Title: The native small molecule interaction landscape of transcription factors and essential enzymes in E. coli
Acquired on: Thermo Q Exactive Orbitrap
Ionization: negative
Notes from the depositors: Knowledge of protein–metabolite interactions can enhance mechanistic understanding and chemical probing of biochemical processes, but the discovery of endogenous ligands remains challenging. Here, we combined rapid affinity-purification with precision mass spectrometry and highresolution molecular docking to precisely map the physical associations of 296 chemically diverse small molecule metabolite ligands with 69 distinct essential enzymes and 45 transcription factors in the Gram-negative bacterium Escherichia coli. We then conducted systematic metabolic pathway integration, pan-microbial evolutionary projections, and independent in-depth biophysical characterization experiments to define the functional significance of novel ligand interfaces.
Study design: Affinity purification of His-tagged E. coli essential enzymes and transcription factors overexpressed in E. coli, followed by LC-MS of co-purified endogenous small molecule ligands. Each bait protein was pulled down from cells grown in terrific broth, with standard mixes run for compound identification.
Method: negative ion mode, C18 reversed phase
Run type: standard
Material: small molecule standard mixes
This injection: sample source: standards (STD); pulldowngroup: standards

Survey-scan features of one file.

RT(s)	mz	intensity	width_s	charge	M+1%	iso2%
289	752.757	3.6e4	11	-	-	-
289	822.696	3.5e4	14	-	-	-
289	370.890	2.9e4	8	-	-	-
290	536.816	9.1e4	127	-	-	-
290	568.821	8.5e4	12	-	-	-
290	441.835	7.6e4	42	-	-	-
290	672.799	6.9e4	19	-	-	-
290	768.756	6.0e4	57	-	-	-
290	491.833	5.8e4	63	-	-	-
290	638.798	5.5e4	20	-	-	-
290	456.839	4.9e4	11	-	-	-
290	428.819	4.9e4	53	-	-	-
290	252.916	4.1e4	11	-	-	-
290	896.693	3.7e4	10	-	-	-
290	292.938	3.1e4	7	-	-	-
291	250.947	5.0e4	22	-	-	-
291	778.757	3.7e4	6	-	-	-
292	313.181	8.5e4	6	-	-	-
292	386.868	6.7e4	117	-	-	-
292	505.808	5.0e4	24	-	-	-
292	311.925	4.4e4	17	-	-	-
292	324.861	3.6e4	9	-	-	-
293	510.835	1.1e5	61	-	-	-
293	754.721	7.8e4	83	-	-	-
293	407.192	3.6e4	9	-	-	-
294	648.799	7.9e4	79	-	-	-
294	315.253	7.2e4	22	-	-	-
295	347.169	1.1e5	6	-	-	-
295	355.285	1.1e5	8	-	-	-
295	165.040	8.4e4	4	-	-	-
295	576.828	7.8e4	68	-	-	-
295	640.793	5.5e4	15	-	-	-
295	608.817	4.1e4	17	-	-	-
296	353.212	1.1e5	5	-	-	-
296	427.200	6.8e4	8	-	-	-
296	480.824	4.2e4	8	-	-	-
296	546.816	4.2e4	5	-	-	-
296	748.795	4.2e4	5	-	-	-
296	240.950	3.4e4	9	-	-	-
297	299.222	1.0e5	11	-	-	-
297	278.923	8.6e4	132	-	-	-
297	394.892	7.4e4	121	-	-	-
297	526.829	5.9e4	39	-	-	-
297	684.730	5.7e4	33	-	-	-
297	226.933	4.6e4	59	-	-	-
297	506.874	4.5e4	18	-	-	-
297	499.327	4.3e4	22	-	-	-
297	367.248	3.8e4	18	-	-	-
298	505.833	4.4e4	17	-	-	-
298	912.724	4.1e4	11	-	-	-
298	738.776	3.9e4	11	-	-	-
299	205.159	9.1e4	5	-	-	-
299	602.807	7.7e4	58	-	-	-
299	447.166	7.0e4	5	-	-	-
299	651.817	7.0e4	79	-	-	-
299	571.792	5.7e4	22	-	-	-
299	304.774	5.6e4	23	-	-	-
299	365.269	5.1e4	11	-	-	-
299	164.968	3.7e4	9	-	-	-
299	409.296	3.5e4	7	-	-	-
300	353.269	1.1e5	17	-	-	-
300	584.799	7.2e4	60	-	-	-
300	197.154	7.0e4	21	-	-	-
300	513.324	5.6e4	18	-	-	-
300	471.819	3.7e4	13	-	-	-
300	502.137	3.7e4	6	-	-	-
300	400.883	3.6e4	16	-	-	-
300	398.844	3.5e4	6	-	-	-
301	292.913	1.1e5	170	-	-	-
301	517.128	9.1e4	12	-	-	-
301	305.057	5.9e4	6	-	-	-
301	544.856	4.6e4	12	-	-	-
301	750.759	4.4e4	24	-	-	-
301	562.795	4.4e4	29	-	-	-
301	475.830	4.3e4	11	-	-	-
302	355.249	5.7e4	33	-	-	-
302	459.085	4.9e4	8	-	-	-
302	617.841	4.1e4	9	-	-	-
302	612.771	3.9e4	12	-	-	-
303	389.269	9.4e4	8	-	-	-
303	542.805	6.3e4	102	-	-	-
303	737.779	5.0e4	26	-	-	-
303	551.852	4.8e4	13	-	-	-
303	736.711	3.8e4	7	-	-	-
304	536.869	5.8e4	60	-	-	-
304	442.860	4.6e4	20	-	-	-
304	409.875	4.1e4	7	-	-	-
305	339.919	8.2e4	143	-	-	-
305	521.313	6.0e4	8	-	-	-
305	499.825	5.9e4	32	-	-	-
305	539.829	4.6e4	8	-	-	-
305	182.945	4.1e4	23	-	-	-
306	371.280	1.0e5	12	-	-	-
306	369.300	9.9e4	10	-	-	-
306	794.733	7.4e4	84	-	-	-
306	397.295	5.6e4	15	-	-	-
306	924.694	4.1e4	5	-	-	-
306	598.816	4.1e4	31	-	-	-
306	356.892	4.1e4	19	-	-	-
307	619.784	4.7e4	7	-	-	-
308	780.770	8.8e4	41	-	-	-
308	487.272	8.7e4	5	-	-	-
308	525.235	7.5e4	5	-	-	-
308	174.894	7.1e4	41	-	-	-
308	211.169	6.6e4	21	-	-	-
308	732.765	5.2e4	62	-	-	-
308	449.239	4.8e4	11	-	-	-
308	243.123	4.3e4	40	-	-	-
308	752.755	3.7e4	4	-	-	-
308	381.300	3.7e4	6	-	-	-
308	339.253	3.5e4	8	-	-	-
309	285.207	1.1e5	38	-	-	-
309	391.078	1.1e5	4	-	-	-
309	427.261	1.0e5	4	-	-	-
309	849.142	1.0e5	5	-	-	-
309	391.487	9.8e4	6	-	-	-
309	524.848	7.5e4	189	-	-	-
309	543.224	7.4e4	5	-	-	-
309	304.771	7.0e4	8	-	-	-
309	655.193	5.9e4	4	-	-	-
309	673.182	5.8e4	4	-	-	-
309	395.316	5.1e4	7	-	-	-
309	415.233	4.8e4	12	-	-	-
309	298.878	4.3e4	8	-	-	-
309	405.267	4.2e4	20	-	-	-
310	357.190	1.1e5	7	-	-	-
310	553.828	8.7e4	75	-	-	-
310	642.783	4.7e4	26	-	-	-
310	441.321	4.6e4	11	-	-	-
311	307.077	4.3e4	9	-	-	-
312	275.957	7.8e4	168	-	-	-
312	355.897	4.7e4	52	-	-	-
312	634.837	4.0e4	5	-	-	-
313	503.129	9.0e4	6	-	-	-
313	243.196	5.2e4	12	-	-	-
313	371.316	5.1e4	9	-	-	-
313	261.942	4.9e4	16	-	-	-
313	471.818	4.0e4	8	-	-	-
314	479.223	8.8e4	5	-	-	-
314	285.243	6.6e4	17	-	-	-
314	670.762	3.8e4	6	-	-	-
315	499.824	5.0e4	11	-	-	-
316	526.829	5.3e4	30	-	-	-
316	667.774	4.1e4	11	-	-	-
316	492.856	3.9e4	10	-	-	-
317	864.734	6.7e4	39	-	-	-
317	667.797	5.5e4	64	-	-	-
317	715.748	4.2e4	5	-	-	-
317	506.874	4.1e4	6	-	-	-
318	779.759	6.9e4	9	-	-	-
318	473.100	5.1e4	10	-	-	-
318	526.805	4.7e4	6	-	-	-
318	952.653	4.7e4	35	-	-	-
318	257.139	4.6e4	54	-	-	-
318	750.759	4.3e4	16	-	-	-
318	334.994	4.1e4	12	-	-	-
318	563.802	3.9e4	5	-	-	-
318	214.948	3.7e4	6	-	-	-
319	654.810	9.3e4	71	-	-	-
319	448.345	7.4e4	82	-	-	-
319	405.916	6.5e4	89	-	-	-
319	654.754	6.4e4	68	-	-	-
319	928.699	5.5e4	20	-	-	-
319	411.311	4.9e4	9	-	-	-
319	233.086	4.2e4	5	-	-	-
319	279.908	3.8e4	11	-	-	-
320	371.872	5.4e4	21	-	-	-
320	751.778	5.2e4	10	-	-	-
320	556.867	4.7e4	7	-	-	-
320	295.888	4.7e4	10	-	-	-
320	312.920	3.5e4	7	-	-	-
320	381.300	6.1e4	15	-	-	-
320	185.117	4.5e4	50	-	-	-
320	620.807	4.4e4	6	-	-	-
322	802.757	5.5e4	29	-	-	-
322	431.090	1.1e5	5	-	-	-
322	313.151	1.1e5	5	-	-	-
322	325.274	9.3e4	13	-	-	-
322	315.149	8.8e4	5	-	-	-
322	637.783	8.6e4	98	-	-	-
322	719.001	8.1e4	5	-	-	-
322	573.065	7.5e4	5	-	-	-
322	546.816	6.1e4	18	-	-	-
322	505.833	5.6e4	37	-	-	-
322	598.817	4.8e4	22	-	-	-
323	734.779	1.1e5	90	-	-	-
323	239.059	8.8e4	5	-	-	-
323	513.822	7.7e4	97	-	-	-
323	556.821	7.0e4	80	-	-	-
323	406.912	5.6e4	23	-	-	-
323	902.696	5.4e4	8	-	-	-
324	718.801	5.0e4	7	-	-	-
324	500.848	4.7e4	22	-	-	-
324	911.717	4.0e4	8	-	-	-
325	549.201	1.0e5	5	-	-	-
325	427.200	7.1e4	4	-	-	-
325	364.864	6.6e4	73	-	-	-
325	635.765	5.5e4	13	-	-	-
325	792.789	4.9e4	10	-	-	-
325	514.863	4.9e4	34	-	-	-
325	518.841	4.6e4	8	-	-	-
325	366.949	4.5e4	5	-	-	-
325	514.820	4.3e4	14	-	-	-
325	240.949	4.1e4	12	-	-	-
325	319.932	4.0e4	17	-	-	-
325	347.171	3.8e4	8	-	-	-
326	766.736	9.6e4	111	-	-	-
326	670.787	8.0e4	85	-	-	-
326	772.739	5.0e4	22	-	-	-
327	348.878	6.8e4	88	-	-	-
327	429.215	6.0e4	13	-	-	-
327	451.342	5.7e4	11	-	-	-
327	204.983	5.4e4	72	-	-	-
327	578.802	4.9e4	23	-	-	-
327	268.886	4.5e4	17	-	-	-
328	448.843	1.0e5	50	-	-	-
328	653.760	8.0e4	77	-	-	-
328	337.274	6.7e4	12	-	-	-
328	738.775	5.7e4	27	-	-	-
328	714.781	4.8e4	35	-	-	-
328	837.717	3.8e4	8	-	-	-
329	867.734	4.6e4	18	-	-	-
330	442.840	8.4e4	85	-	-	-
330	782.717	8.3e4	100	-	-	-
330	662.832	6.3e4	76	-	-	-
330	551.852	5.9e4	52	-	-	-
330	341.232	5.2e4	8	-	-	-
331	469.247	6.0e4	10	-	-	-
331	866.731	4.8e4	18	-	-	-
332	356.892	5.4e4	7	-	-	-
332	357.158	4.3e4	12	-	-	-
333	782.768	6.5e4	76	-	-	-
333	670.760	5.9e4	7	-	-	-
334	521.313	8.3e4	64	-	-	-
334	442.860	8.0e4	76	-	-	-
334	305.058	5.9e4	8	-	-	-
334	270.215	5.9e4	5	-	-	-
334	539.830	5.2e4	22	-	-	-
334	504.834	5.0e4	19	-	-	-
334	228.204	4.9e4	19	-	-	-
334	515.797	4.8e4	6	-	-	-
334	185.117	4.1e4	6	-	-	-
334	902.696	3.8e4	6	-	-	-
335	341.269	9.6e4	12	-	-	-
335	439.867	7.4e4	85	-	-	-
335	745.765	7.2e4	36	-	-	-
335	640.772	6.0e4	72	-	-	-
335	779.759	5.9e4	12	-	-	-
335	806.732	5.1e4	9	-	-	-
335	607.821	5.1e4	30	-	-	-
335	889.724	5.1e4	12	-	-	-
335	425.846	4.1e4	9	-	-	-
335	580.859	4.0e4	10	-	-	-
335	535.873	3.7e4	7	-	-	-
336	652.813	1.2e5	109	-	-	-
336	810.768	1.0e5	79	-	-	-
336	850.690	9.5e4	86	-	-	-
336	507.810	6.1e4	46	-	-	-
336	649.801	5.6e4	61	-	-	-
336	715.748	4.8e4	11	-	-	-
336	634.836	4.6e4	8	-	-	-
336	282.901	4.3e4	11	-	-	-
337	302.952	8.2e4	121	-	-	-
337	513.324	7.9e4	70	-	-	-
337	315.253	6.5e4	17	-	-	-
337	307.922	5.5e4	6	-	-	-
337	388.971	5.0e4	13	-	-	-
337	707.760	4.8e4	10	-	-	-
338	814.718	1.2e5	63	-	-	-
338	615.811	6.7e4	51	-	-	-
338	964.671	6.2e4	43	-	-	-
338	738.775	5.9e4	13	-	-	-
338	772.739	5.4e4	13	-	-	-
338	289.086	4.8e4	22	-	-	-
338	271.118	4.4e4	20	-	-	-
339	456.334	1.0e5	68	2	74	-
339	792.790	5.2e4	12	-	-	-
339	199.097	4.3e4	11	-	-	-
340	424.885	6.2e4	105	-	-	-
340	439.342	5.8e4	15	-	-	-
340	603.059	5.7e4	4	-	-	-
340	463.830	5.6e4	40	-	-	-
341	687.799	5.3e4	13	-	-	-
341	427.200	5.3e4	21	-	-	-
341	307.077	4.8e4	23	-	-	-
342	980.647	1.0e5	71	-	-	-
342	570.808	6.2e4	20	-	-	-
342	598.817	5.7e4	29	-	-	-
342	698.745	5.0e4	6	-	-	-
342	638.832	4.7e4	6	-	-	-
343	411.347	9.1e4	19	-	-	-
343	429.158	6.8e4	4	-	-	-
343	226.933	5.4e4	11	-	-	-
343	708.803	5.3e4	9	-	-	-
343	618.785	4.7e4	14	-	-	-
344	466.844	1.0e5	91	-	-	-
344	440.843	8.3e4	98	-	-	-
344	423.872	8.0e4	124	-	-	-
344	546.816	6.9e4	25	-	-	-
344	507.810	6.4e4	26	-	-	-
344	669.790	4.9e4	10	-	-	-
344	386.868	4.0e4	10	-	-	-
345	334.941	1.0e5	93	-	-	-
345	355.321	9.9e4	11	-	-	-
345	572.796	8.8e4	94	-	-	-
345	429.285	7.3e4	13	-	-	-
345	642.781	6.9e4	45	-	-	-
345	413.363	5.9e4	6	-	-	-
345	283.191	4.8e4	10	-	-	-
346	457.830	8.6e4	60	-	-	-
346	355.285	8.6e4	18	-	-	-
346	411.311	4.5e4	8	-	-	-
347	866.668	7.8e4	100	-	-	-
347	514.820	5.5e4	8	-	-	-
347	816.716	5.3e4	6	-	-	-
348	679.811	1.1e5	80	-	-	-
348	816.755	7.1e4	43	-	-	-
349	681.295	9.2e4	6	-	-	-
349	737.777	8.3e4	53	-	-	-
349	660.800	7.2e4	80	-	-	-
349	650.769	6.8e4	28	-	-	-
349	450.818	6.8e4	47	-	-	-
349	868.732	5.6e4	20	-	-	-
349	682.805	4.7e4	17	-	-	-
349	282.901	4.5e4	5	-	-	-
349	956.701	4.2e4	5	-	-	-
350	223.028	1.1e5	4	-	-	-
350	304.771	9.2e4	45	-	-	-
350	751.777	8.5e4	55	-	-	-
350	552.846	7.9e4	72	-	-	-
350	174.893	7.8e4	43	-	-	-
350	484.835	7.7e4	79	-	-	-
350	837.716	6.1e4	7	-	-	-
350	911.714	5.9e4	29	-	-	-
350	289.086	5.2e4	14	-	-	-
350	355.897	4.4e4	13	-	-	-
351	421.895	1.1e5	118	-	-	-
351	403.917	1.0e5	128	-	-	-
351	996.625	8.4e4	80	-	-	-
351	355.886	6.9e4	71	-	-	-
351	928.698	6.7e4	41	-	-	-
351	388.971	5.9e4	26	-	-	-
351	273.223	5.5e4	8	-	-	-
351	672.804	5.1e4	8	-	-	-
351	958.695	4.7e4	15	-	-	-
351	331.176	3.9e4	8	-	-	-
352	394.102	1.1e5	8	2	72	-
352	304.776	7.3e4	33	-	-	-
353	290.940	1.1e5	19	-	-	-
353	619.785	8.8e4	38	-	-	-
353	576.827	5.3e4	13	-	-	-
353	752.778	4.9e4	5	-	-	-
353	257.175	4.4e4	7	-	-	-
353	489.270	4.3e4	15	-	-	-
354	387.275	1.1e5	53	-	-	-
354	798.746	1.0e5	40	-	-	-
354	239.201	1.0e5	13	-	-	-
354	222.898	9.9e4	167	-	-	-
354	432.909	9.0e4	94	-	-	-
354	437.867	8.3e4	79	-	-	-
354	797.734	7.6e4	53	-	-	-
354	182.945	6.3e4	81	-	-	-
354	858.739	6.3e4	5	-	-	-
354	533.875	6.2e4	62	-	-	-
354	834.714	6.2e4	82	-	-	-
354	427.342	6.2e4	10	-	-	-
354	315.051	5.3e4	17	-	-	-
354	747.798	4.6e4	14	-	-	-
354	708.802	4.5e4	7	-	-	-
354	305.055	1.0e5	59	-	-	-
354	686.799	9.5e4	40	-	-	-
354	684.760	9.4e4	73	-	-	-
354	175.016	8.9e4	86	-	-	-
354	651.795	8.4e4	84	-	-	-
354	356.087	5.9e4	16	-	-	-
354	450.902	5.7e4	13	-	-	-
354	313.274	5.2e4	10	-	-	-
354	960.720	5.0e4	8	-	-	-
354	630.309	4.4e4	12	-	-	-
354	409.875	4.3e4	9	-	-	-
354	204.983	3.8e4	6	-	-	-
354	772.740	3.8e4	5	-	-	-
355	482.814	1.1e5	93	-	-	-
355	325.274	1.1e5	15	-	-	-
355	481.838	8.7e4	93	-	-	-
355	704.770	8.6e4	100	-	-	-
355	521.812	5.6e4	41	-	-	-
355	443.301	4.9e4	10	-	-	-
355	406.911	4.9e4	11	-	-	-
355	964.670	4.8e4	14	-	-	-
356	426.839	1.0e5	93	-	-	-
356	367.321	1.0e5	14	-	-	-
356	423.347	6.8e4	13	-	-	-
356	738.775	4.8e4	7	-	-	-
356	505.833	4.8e4	6	-	-	-
357	779.758	6.2e4	22	-	-	-
357	423.274	5.5e4	9	-	-	-
358	555.103	1.0e5	7	-	-	-
358	343.179	1.0e5	7	-	-	-
358	327.254	9.4e4	63	-	-	-
